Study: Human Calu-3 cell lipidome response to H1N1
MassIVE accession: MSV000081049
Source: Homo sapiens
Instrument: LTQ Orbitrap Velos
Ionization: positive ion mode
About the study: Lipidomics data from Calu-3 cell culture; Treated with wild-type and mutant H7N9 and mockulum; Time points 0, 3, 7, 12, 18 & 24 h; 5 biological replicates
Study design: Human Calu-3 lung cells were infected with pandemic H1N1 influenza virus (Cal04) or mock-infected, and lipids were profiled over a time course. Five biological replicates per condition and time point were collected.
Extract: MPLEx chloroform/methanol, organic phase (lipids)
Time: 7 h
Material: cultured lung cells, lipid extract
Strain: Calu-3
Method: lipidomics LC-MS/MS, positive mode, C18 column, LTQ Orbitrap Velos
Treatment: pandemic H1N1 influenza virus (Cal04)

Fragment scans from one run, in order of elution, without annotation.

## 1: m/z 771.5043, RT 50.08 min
# mz|Abundance
195.0000|1000
577.5105|206
184.0707|112
599.4921|61
176.9897|28
771.5025|21

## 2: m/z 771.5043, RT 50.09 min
# mz|Abundance
599.5699|1000
194.9296|701
577.4979|644
515.3781|76
753.7504|42
177.0646|32
617.6313|30
553.4691|29
184.1803|25
712.6235|21

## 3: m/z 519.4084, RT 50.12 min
# mz|Abundance
501.4669|1000
413.1803|603
392.2576|362
504.3997|336
512.3752|335
473.4109|317
398.3422|280
397.2376|247
311.2079|241
503.1768|217
267.1384|190
340.1386|161
281.3101|159
393.3834|157
460.4627|146
502.3466|131
291.2005|121
476.2577|117

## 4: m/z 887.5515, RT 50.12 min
# mz|Abundance
283.0147|1000
184.0706|558
284.0182|285
341.3005|199
605.5324|175
285.0188|171
287.2327|101
343.2576|84
627.5191|77
604.5289|66
269.2246|59
185.0742|56
603.5154|51
205.8007|35
185.0359|32
189.1617|30
250.7592|29
413.9012|29

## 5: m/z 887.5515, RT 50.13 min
# mz|Abundance
627.5772|1000
282.9642|140
605.5668|67
284.0441|65
343.2847|51
869.6531|42
284.9685|39
341.3332|37
604.7422|30
603.3448|25
269.1903|23
870.3350|23
645.5667|20
625.5490|20

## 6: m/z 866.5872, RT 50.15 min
# mz|Abundance
848.6974|1000
258.1143|704
609.4823|644
648.4955|407
765.4900|371
834.6356|263
667.5690|154
820.6564|141
808.2064|141
793.6305|136
681.8367|136
806.1967|133
554.2668|121
324.1784|111
830.5590|106
779.1163|92
674.6578|92
524.5586|90

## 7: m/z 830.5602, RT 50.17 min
# mz|Abundance
184.0039|1000
729.5189|159
221.9131|104
812.7008|56
774.4762|42
609.5817|38
771.5590|27
645.5748|23
520.3604|22

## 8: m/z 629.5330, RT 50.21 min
# mz|Abundance
95.0843|1000
629.5343|959
342.3036|938
343.3065|627
109.0998|509
341.3004|464
91.0530|448
119.0841|393
93.0687|334
105.0686|333
133.0994|319
121.0994|314
123.1151|297
97.0998|280
120.0872|241
203.1769|232
107.0841|210
96.0876|209

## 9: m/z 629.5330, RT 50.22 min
# mz|Abundance
342.3087|1000
343.3041|637
341.2882|521
270.2802|68
269.2957|48
203.1159|41
344.2475|31
397.3741|25
204.2014|25
340.2752|23
347.3597|23
291.3180|22
555.5670|22

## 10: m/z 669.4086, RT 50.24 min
# mz|Abundance
611.5697|1000
488.7122|917
652.7058|787
489.7213|748
613.5043|447
599.0717|436
584.5080|431
413.3869|378
250.2488|339
507.4944|292
396.4042|256
333.3322|252
477.3794|251
651.5177|245
312.3016|223
628.4634|214
298.2555|200
572.3894|192

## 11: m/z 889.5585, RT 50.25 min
# mz|Abundance
629.5315|1000
628.7615|210
627.5785|161
871.6785|79
342.2810|57
344.2789|56
630.3047|53
269.2411|48
870.7062|36
341.2268|28
585.4359|27
833.7231|27
343.1931|26
603.4968|23
813.7599|21

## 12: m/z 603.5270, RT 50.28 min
# mz|Abundance
95.0843|1000
603.5255|605
109.0997|580
121.0995|395
97.0999|373
135.1149|336
123.1152|287
107.0841|179
93.0687|170
149.1302|168
265.2492|152
111.1153|137
137.1305|109
247.2383|91
163.1457|86
151.1458|69
147.1146|58
133.0991|57

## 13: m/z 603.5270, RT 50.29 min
# mz|Abundance
603.5281|1000
265.1733|277
319.3448|117
263.2521|77
347.2635|64
529.5760|58
321.3348|57
267.2919|53
149.1057|48
135.0434|36
547.5916|35
245.2310|34
291.2638|27
161.1166|27
177.1343|27
247.1982|25
163.0099|25
266.2114|24

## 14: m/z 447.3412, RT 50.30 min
# mz|Abundance
289.0996|1000
141.1729|592
429.4299|337
307.2726|104
430.3950|65
268.0769|64
219.2095|62
385.2954|61
403.7496|60
389.3034|45
203.0386|41
417.3603|40
417.9922|39
286.8925|36
372.2930|32
415.3559|30
431.2776|28
271.1495|25

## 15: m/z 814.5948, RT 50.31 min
# mz|Abundance
184.1224|1000
796.8358|899
596.5555|698
504.4230|695
171.1661|449
385.2618|356
317.0466|312
198.0733|236
755.7085|219
520.6804|207
225.1894|185
362.7001|139
770.4344|136
756.6727|122
184.9450|121
407.2671|84
518.5084|58

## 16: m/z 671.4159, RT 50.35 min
# mz|Abundance
612.4899|1000
653.5358|824
613.4503|730
490.5553|463
415.3275|401
611.4692|305
615.4110|287
375.3565|249
628.4656|231
652.6168|201
483.5017|197
519.4321|188
576.6072|173
184.1738|165
654.3806|153
300.1892|152
303.2002|152
387.4567|148

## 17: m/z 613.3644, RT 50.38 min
# mz|Abundance
501.2388|1000
500.2358|479
557.3004|274
445.1776|99
444.1743|80
556.2978|63
499.2331|52
613.3624|25

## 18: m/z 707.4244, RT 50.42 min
# mz|Abundance
184.0705|1000
97.0748|627
185.0741|188
186.0749|74

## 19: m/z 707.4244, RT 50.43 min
# mz|Abundance
184.0078|1000
689.6564|239
185.0997|230
649.5361|155
690.5074|90
186.1215|86
671.8333|66
495.3663|52
519.7043|51
609.6637|51
483.5225|45
612.2108|43
647.4923|43
395.4126|42
650.3010|41
451.2630|40
187.0310|40
524.9743|40

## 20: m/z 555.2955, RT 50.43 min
# mz|Abundance
499.2328|1000
443.1711|816
387.1097|249
367.1412|52

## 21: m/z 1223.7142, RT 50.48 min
# mz|Abundance
612.4154|1000
613.4632|834
611.5770|582
555.5129|383
556.4435|324
500.4107|309
557.3507|212
1020.7588|177
516.4637|168
534.6874|131
1215.1481|104
499.3445|103
696.7391|102
1019.1173|98
1147.9199|60
698.4078|59
1206.1659|59
1205.0461|50

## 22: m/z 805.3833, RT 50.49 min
# mz|Abundance
184.0706|1000
195.0331|337
207.0499|235
185.0741|119
116.9665|114

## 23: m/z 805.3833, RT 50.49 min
# mz|Abundance
787.4010|1000
194.9556|468
788.2123|403
686.3700|368
339.6914|284
645.8929|261
184.1451|197
195.8567|112
669.8278|110
699.6990|110
472.4740|108

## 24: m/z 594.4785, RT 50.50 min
# mz|Abundance
575.6876|1000
153.0359|538
551.0352|343
278.0918|264
510.3575|220
388.1547|189
577.6284|166
497.6779|135

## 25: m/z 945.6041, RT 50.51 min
# mz|Abundance
927.8489|1000
641.2874|997
926.9108|723
808.7874|456
928.8195|401
913.7274|362
627.5822|321
593.5627|313
691.4404|290
887.6447|287
319.2749|277
363.0479|262
659.8483|256
703.5298|230
640.4033|205
695.9689|183
889.8005|177
629.5627|175

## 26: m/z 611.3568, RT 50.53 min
# mz|Abundance
499.2326|1000
555.2938|219
443.1711|113

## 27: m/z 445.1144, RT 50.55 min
# mz|Abundance
388.1125|1000
359.0233|824
389.1151|741
341.0129|565
149.0426|382
387.1075|165
225.0398|96
324.9817|89
167.0533|68
312.0835|63
223.0602|61
368.1437|52
342.9916|28
429.0821|26
147.0638|26
311.0786|26

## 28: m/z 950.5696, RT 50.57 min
# mz|Abundance
690.5051|1000
689.5081|200
932.6760|112
691.5468|88
890.7515|44
933.5289|44
891.5985|41
889.7207|29
892.6371|25
341.3893|22
603.6486|20

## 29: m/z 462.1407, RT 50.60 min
# mz|Abundance
360.0235|1000
342.0132|499
359.0242|348
430.0826|314
341.0118|252
149.0428|223
167.0526|52
150.0417|50
325.9771|43
326.6568|41
410.9101|41
272.2099|38
415.8270|37

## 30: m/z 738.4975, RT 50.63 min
# mz|Abundance
597.4789|1000
311.2539|957
184.0706|503
203.1764|169
237.2180|139
95.0844|138
121.0995|134
119.0840|122
135.1150|114
133.0993|92
91.0531|88
330.2745|85
105.0685|81
93.0687|75
109.0998|65
365.2636|64
107.0841|58
123.1152|53

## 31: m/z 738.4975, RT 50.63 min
# mz|Abundance
597.4940|1000
598.4457|353
475.3355|327
603.6205|237
484.2814|147
640.6117|141
184.0384|116
457.1934|102
721.6141|97
265.2225|78
681.5634|69
527.4050|68
641.4668|59
452.3906|58
720.4353|58
275.1791|47
477.3904|45
449.2670|45

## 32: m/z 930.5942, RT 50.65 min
# mz|Abundance
286.9876|1000
912.7930|705
870.7494|507
570.3074|202
670.5293|187
772.6429|186
913.7058|159
690.4589|157
912.0682|156
921.4452|142
249.2073|141
871.4912|137
647.2297|134
895.6809|103
751.6383|98
731.7290|98
852.3893|98
255.9782|97

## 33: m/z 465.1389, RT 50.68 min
# mz|Abundance
362.0215|1000
344.0111|719
361.0201|500
432.0823|398
343.0106|344
149.0425|284
360.0238|240
324.9793|116
340.9980|94
342.0196|88
151.0398|83
326.9629|65
100.0084|62
360.6693|62
443.1428|61
307.3798|59
232.9672|55
250.9566|55

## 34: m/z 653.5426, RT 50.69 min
# mz|Abundance
653.5399|1000
95.0843|662
109.0997|429
131.0837|399
91.0530|385
119.0840|359
105.0685|323
93.0687|279
117.0683|263
367.3153|262
121.0994|232
145.0990|226
133.0992|225
97.1000|222
107.0842|215
123.1152|194
159.1143|157
147.1147|136

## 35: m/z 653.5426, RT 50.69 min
# mz|Abundance
367.3446|1000
341.2949|197
369.3020|140
159.0900|87
269.2259|84
185.1309|82
199.1146|60
173.2032|49
143.0501|49
635.4686|45
211.0971|44
636.2869|43
201.1362|41
171.2186|40
213.2008|40
156.9513|39
293.2730|38
313.3629|37

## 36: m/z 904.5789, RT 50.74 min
# mz|Abundance
627.3790|1000
886.5511|993
868.4054|773
644.6221|629
874.5511|625
887.9030|610
526.3949|604
845.7159|591
829.2987|443
819.6383|354
645.6290|310
260.0472|230
521.3292|201
719.7310|182
760.3505|173
842.4658|147
254.7799|136
730.8191|133

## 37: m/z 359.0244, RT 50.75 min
# mz|Abundance
275.1651|1000
283.1855|997
315.1069|882
323.2779|785
165.0665|577
213.0840|428
147.0760|289

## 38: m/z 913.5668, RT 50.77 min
# mz|Abundance
283.0149|1000
369.2739|810
184.0704|747
653.5409|574
341.3005|500
313.2480|359
284.0182|339
285.0198|210
631.5457|157
387.2844|126
295.2362|123
185.0731|82
340.9919|77
343.2556|67
199.1441|62
159.1136|61
187.1454|60
146.9227|59

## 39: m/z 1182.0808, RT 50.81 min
# mz|Abundance
701.1101|1000
1134.4313|559
801.1277|537
1042.0409|423
1063.7900|415
1164.0524|411
1155.6282|401
743.7898|342
319.9451|340
573.0282|332
927.7211|323
329.3404|261
1109.9105|254
601.0349|245
1165.1189|217
975.4392|211
1123.9296|198
983.7719|175

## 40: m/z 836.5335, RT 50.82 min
# mz|Abundance
651.5306|1000
818.6635|485
777.6255|143
836.5354|122
738.7103|97
184.0350|80
648.8317|48
568.4752|41
652.1472|35
826.9836|33
819.5728|28
800.9325|25
668.7035|21

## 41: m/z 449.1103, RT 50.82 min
# mz|Abundance
363.0192|1000
345.0087|631
361.0205|433
151.0396|386
343.0117|305
149.0427|293
362.0234|251
344.0118|193
340.9932|122
227.0372|100
328.9741|89
343.2516|65
225.0454|61
321.9117|57
325.9779|57
169.0497|53
93.9589|50
291.1914|50

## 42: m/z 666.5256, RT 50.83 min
# mz|Abundance
184.0707|1000
185.0743|279
186.0750|133
124.9981|25

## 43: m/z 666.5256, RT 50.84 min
# mz|Abundance
184.0702|1000
542.5848|954
185.0360|659
610.6516|453
649.5509|373
543.4472|358
186.1783|213
648.6730|191
609.7708|169
467.2048|166
281.0436|151
538.5312|137
630.2207|108
634.3914|98
616.4703|93
541.7131|90
451.4097|87
436.2766|85

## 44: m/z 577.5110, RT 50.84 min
# mz|Abundance
577.5109|1000
95.0844|678
109.0998|463
97.1000|295
121.0996|287
135.1150|272
123.1153|264
265.2491|192
111.1154|141
149.1304|139
137.1307|134
239.2337|114
247.2387|78
107.0843|73
151.1461|69
93.0687|64
165.1615|61
237.2178|53

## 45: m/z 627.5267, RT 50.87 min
# mz|Abundance
341.3005|1000
627.5251|443
95.0844|430
109.0998|325
119.0840|273
91.0531|245
203.1765|240
105.0685|234
133.0994|214
93.0687|165
97.0999|144
123.1152|141
107.0841|124
121.0996|112
269.2224|110
131.0836|106
395.3108|91
147.1145|89

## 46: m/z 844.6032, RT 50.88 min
# mz|Abundance
264.2651|1000
252.2654|137
282.2754|135
520.5018|81
504.5071|67
502.4912|44
490.4915|28
256.2602|27

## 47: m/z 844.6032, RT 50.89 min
# mz|Abundance
520.5066|1000
502.4930|946
264.2184|765
504.5247|167
682.5953|100
490.6004|54
282.3002|26
256.1878|24

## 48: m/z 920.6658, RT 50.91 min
# mz|Abundance
264.2647|1000
282.2747|113
252.2648|102
520.4999|40
184.0700|21

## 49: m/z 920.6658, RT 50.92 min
# mz|Abundance
844.5923|1000
862.6503|469
520.4976|448
538.4810|228
682.5109|39
700.6412|22
902.5813|21

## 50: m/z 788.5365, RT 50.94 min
# mz|Abundance
183.9943|1000
647.5557|597
770.7054|292
603.5696|288
729.5048|116
771.6820|40
505.1759|37
745.6382|37
320.2220|31
426.3167|30
522.3733|28
581.8921|26
524.1663|23
731.5468|22
532.3076|22
614.6414|21
621.5804|21

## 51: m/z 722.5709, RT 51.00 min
# mz|Abundance
693.2371|1000
184.0828|869
705.5796|720
520.5039|330
463.1394|167
663.5637|158
704.7500|127
713.7423|79
186.1371|70
185.1081|67
692.2010|65
359.2798|58
568.3957|56
521.2402|54
648.7286|45
619.6996|43
484.4512|42
668.4791|42

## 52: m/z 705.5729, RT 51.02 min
# mz|Abundance
184.0707|1000
185.0742|264
186.0749|119
124.9981|24

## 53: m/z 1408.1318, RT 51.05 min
# mz|Abundance
704.6190|1000
703.6172|770
887.6681|746
886.6600|471
705.6014|336
888.6580|312
718.6732|42
717.6577|36
686.6833|33
685.6541|21

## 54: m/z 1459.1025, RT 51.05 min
# mz|Abundance
939.6080|1000
756.5747|739
703.6251|492
770.6142|69
717.5828|23
940.4650|22

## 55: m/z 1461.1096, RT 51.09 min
# mz|Abundance
940.6035|1000
757.5601|642
939.6512|599
756.5662|525
704.5881|419
703.5797|417
941.6215|245
758.5381|172
771.6035|80
705.6453|63
770.6160|55
1401.1360|25
718.6529|23

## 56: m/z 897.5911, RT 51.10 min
# mz|Abundance
637.6238|1000
879.6099|688
283.0054|301
615.4891|256
889.2300|234
638.3546|197
798.7411|170
600.6469|144
765.6206|120
505.5511|117
618.4264|110
841.4979|109
838.9830|92
852.4027|90
633.8798|89
642.3003|87
839.7434|75
639.1346|73

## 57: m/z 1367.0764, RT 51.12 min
# mz|Abundance
664.5565|1000
847.5588|749
703.5723|523
678.6500|61
886.6251|48
717.6702|38
848.4730|29
663.6309|22

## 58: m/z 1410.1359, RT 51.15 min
# mz|Abundance
704.6372|1000
705.6432|990
706.6224|916
889.7515|787
888.7471|780
890.7354|533
703.6408|375
887.7438|367
707.6089|318
886.9796|91
720.6481|52
719.7535|47
1351.4270|43
718.7798|40
686.7115|36
687.6980|32
688.6354|28
721.8079|24

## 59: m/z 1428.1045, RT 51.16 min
# mz|Abundance
666.4731|1000
542.4825|867
725.5454|290
146.9796|68
198.0860|23
520.4996|21

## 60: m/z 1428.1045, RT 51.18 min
# mz|Abundance
725.5787|1000
666.5015|339
542.4792|172
717.6163|30
726.2337|22

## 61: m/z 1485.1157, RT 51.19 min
# mz|Abundance
965.6660|1000
782.6385|763
703.6343|514
964.6951|204
781.6171|143
780.6331|131
963.6582|116
796.7122|94
704.6013|83
717.7346|31

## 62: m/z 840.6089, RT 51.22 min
# mz|Abundance
781.5879|1000
822.6041|743
184.0243|344
655.6528|237
657.6044|211
782.7174|138
627.5579|98
742.6597|97
577.4735|94
831.7098|89
543.2414|87
823.4791|78
780.5541|62
628.9249|59
804.7820|53
407.3221|52
478.1603|51
520.5311|46

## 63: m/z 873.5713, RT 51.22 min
# mz|Abundance
184.0706|1000
283.0152|227
185.0738|105
124.9986|75
607.0359|47
668.9560|41
224.1547|39
133.1705|38
648.5628|37
233.1711|37
192.8159|36
160.9222|35
131.1619|34
217.1898|34
437.1173|33

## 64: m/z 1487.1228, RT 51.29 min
# mz|Abundance
966.6641|1000
783.6222|827
965.6583|641
782.5999|586
703.6357|456
704.6161|422
967.6680|319
784.6371|221
705.5881|92
797.6301|89
796.6165|66
798.6406|44
886.7673|36
717.6503|29
718.6633|26
887.7106|25
1428.1957|25
1427.1970|22

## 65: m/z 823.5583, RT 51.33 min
# mz|Abundance
764.6987|1000
805.7772|513
651.6841|474
185.0029|242
763.5250|219
495.2484|202
640.5667|201
304.2398|193
184.0795|181
760.5605|176
725.6562|170
802.4091|167
559.5806|150
556.2684|144
788.7307|144
791.9058|128
638.4755|127
796.4485|124

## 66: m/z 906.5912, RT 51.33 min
# mz|Abundance
184.0704|1000
328.9530|189
326.9523|106
388.0239|71
124.9983|68
833.6711|40
667.1875|39
556.5336|37
896.3466|37
446.9758|37
695.3055|37
611.5115|36
852.6815|36
791.5702|36
308.0587|35
464.2321|35
227.8458|35
892.6102|34

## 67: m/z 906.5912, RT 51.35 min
# mz|Abundance
848.5714|1000
847.8518|684
846.5719|668
724.5498|283
388.1403|252
888.9490|234
888.2526|197
721.6346|134
626.4442|116
722.7240|96
279.0572|94
653.3801|92
286.9490|83
386.2296|83
502.4404|72
328.9676|69
559.3488|65
844.5995|62

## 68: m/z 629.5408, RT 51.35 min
# mz|Abundance
95.0843|1000
629.5404|758
109.0997|660
121.0994|495
135.1148|375
339.2841|368
97.0999|323
123.1151|299
107.0840|237
93.0686|230
265.2486|202
149.1301|183
111.1152|141
119.0838|135
133.0992|134
137.1305|125
147.1146|116
161.1301|111

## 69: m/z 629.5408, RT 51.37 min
# mz|Abundance
339.2559|1000
629.5494|347
342.2691|154
343.3355|117
347.1875|90
341.2781|85
273.2691|79
265.1713|74
345.2898|50
291.2281|43
393.4004|25
555.5720|25
321.2481|23
161.0747|21
175.1756|20

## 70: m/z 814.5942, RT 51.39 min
# mz|Abundance
796.7068|1000
755.1372|649
207.0463|548
184.0865|526
574.3704|294
716.4062|231
596.5106|192
666.8190|182
283.7662|181
507.7423|169
798.4868|142
757.0933|129
505.3777|91
504.4115|87
408.2863|86
608.6387|71
629.5530|61
721.2233|45

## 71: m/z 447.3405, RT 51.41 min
# mz|Abundance
431.1426|1000
184.0265|382
401.4166|307
289.2122|285
292.2191|216
438.7921|207
213.1234|115
342.9774|110
420.1338|73
281.9500|41
405.3016|40
443.7779|32

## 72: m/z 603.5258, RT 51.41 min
# mz|Abundance
603.5254|1000
95.0843|602
109.0997|420
121.0995|290
97.0999|284
135.1149|272
265.2488|248
341.3006|206
123.1152|203
149.1303|147
107.0840|127
111.1154|123
93.0686|117
247.2383|102
137.1306|89
163.1457|66
263.2332|62
151.1458|59

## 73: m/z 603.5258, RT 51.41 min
# mz|Abundance
341.2776|1000
265.3060|377
313.2531|144
321.3275|85
529.5918|84
319.2475|82
247.2378|72
339.3304|67
263.2837|59
245.2486|57
163.1003|35
135.1210|27
395.4015|24
165.0899|24
342.3361|23
149.1853|23
137.1337|21
547.5916|21

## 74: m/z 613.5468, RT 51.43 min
# mz|Abundance
97.0998|1000
501.2379|940
95.0843|930
121.0993|764
91.0531|626
109.1001|541
135.1150|383
500.2323|368
521.4987|325
373.3024|318
107.0841|317
111.1149|311
119.0844|310
133.0990|278
93.0688|250
161.1300|213
557.3094|206
123.1141|177
